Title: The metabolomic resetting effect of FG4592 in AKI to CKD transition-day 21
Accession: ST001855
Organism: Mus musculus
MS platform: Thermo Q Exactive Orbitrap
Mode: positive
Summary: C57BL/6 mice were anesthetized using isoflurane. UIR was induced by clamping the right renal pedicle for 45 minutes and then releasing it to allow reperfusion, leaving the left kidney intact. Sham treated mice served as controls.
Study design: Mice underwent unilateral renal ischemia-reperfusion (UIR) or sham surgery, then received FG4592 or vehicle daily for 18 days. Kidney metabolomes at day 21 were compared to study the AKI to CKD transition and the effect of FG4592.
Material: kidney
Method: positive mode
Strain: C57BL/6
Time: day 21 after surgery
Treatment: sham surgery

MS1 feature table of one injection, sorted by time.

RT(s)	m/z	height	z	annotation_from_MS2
31	104.1	7.7e6	-
33	127.0	8.9e6	1
33	111.0	7.3e6	-
35	100.1	3.7e7	1
35	279.2	1.9e7	-
35	130.0	9.0e6	1
35	145.0	8.9e6	1
35	104.1	6.4e6	1
35	170.0	5.5e6	1
36	149.0	2.1e7	1
38	130.1	8.5e6	-
38	127.0	7.6e6	1
40	149.0	2.6e7	-
42	279.2	2.6e7	-
42	130.1	8.2e6	-
44	149.0	2.6e7	-
44	130.0	7.7e6	-
46	100.1	3.8e7	1
47	130.1	7.6e6	-
47	127.0	6.0e6	1
49	149.0	2.7e7	-
52	130.1	6.4e6	-
56	149.0	2.6e7	1
59	149.0	2.8e7	1
59	279.2	2.8e7	1
62	279.2	2.6e7	1
62	149.0	2.5e7	1
63	100.1	3.8e7	1
67	146.2	1.2e7	1
69	128.0	3.3e7	1
69	94.0	1.1e7	-
70	128.0	1.8e8	1
70	123.0	4.4e7	-
70	110.0	4.4e7	1
70	146.2	1.1e7	1
70	83.0	5.4e6	-
71	94.0	9.0e7	1
71	152.0	4.5e7	1
71	144.0	1.5e7	1
71	99.5	1.1e7	-
71	164.1	6.9e6	1
72	128.0	4.5e8	1
72	151.0	4.0e8	1
72	123.0	1.2e8	1
72	82.5	1.1e8	-
72	100.0	7.6e7	1
72	129.0	5.4e7	1
72	152.0	5.3e7	1
72	141.1	3.6e7	1
72	83.5	2.0e7	-
72	111.0	1.5e7	1
72	87.0	1.2e7	1
73	151.0	4.3e8	1
73	94.0	1.7e8	1
73	110.0	1.4e8	1
73	242.0	1.4e8	1
73	123.0	1.3e8	1
73	146.0	7.6e7	1
73	169.0	5.2e7	1
73	219.0	5.1e7	1
73	105.0	3.6e7	1
73	95.0	2.6e7	-
73	126.0	2.2e7	1
73	94.5	2.2e7	1
73	111.0	1.8e7	1
73	144.0	1.4e7	1
73	101.0	1.3e7	-
73	167.0	1.2e7	1
73	91.5	1.1e7	1
73	258.0	9.3e6	-
73	174.0	7.9e6	-
73	201.0	7.9e6	-
73	240.0	7.2e6	1
73	424.0	6.0e6	-
73	235.0	5.8e6	1
73	103.0	5.6e6	-
75	128.0	4.9e8	1
75	151.0	4.6e8	1
75	82.5	1.2e8	-
75	100.0	8.7e7	1
75	129.0	6.1e7	-
75	152.0	5.3e7	1
75	265.0	5.2e7	1
75	118.0	2.9e7	1
75	90.5	2.5e7	-
75	131.1	2.0e7	-	C5H15N4+
75	224.0	1.8e7	1
75	83.0	1.8e7	1
75	94.5	1.6e7	1
75	156.0	1.3e7	1
75	192.1	1.2e7	1
75	87.0	1.1e7	1
75	147.0	9.4e6	1
75	83.0	8.6e6	1
75	164.1	8.5e6	1
75	133.0	6.9e6	1
76	146.0	6.2e7	1
76	141.1	3.5e7	1
76	100.1	2.8e7	1
76	82.0	2.4e7	1
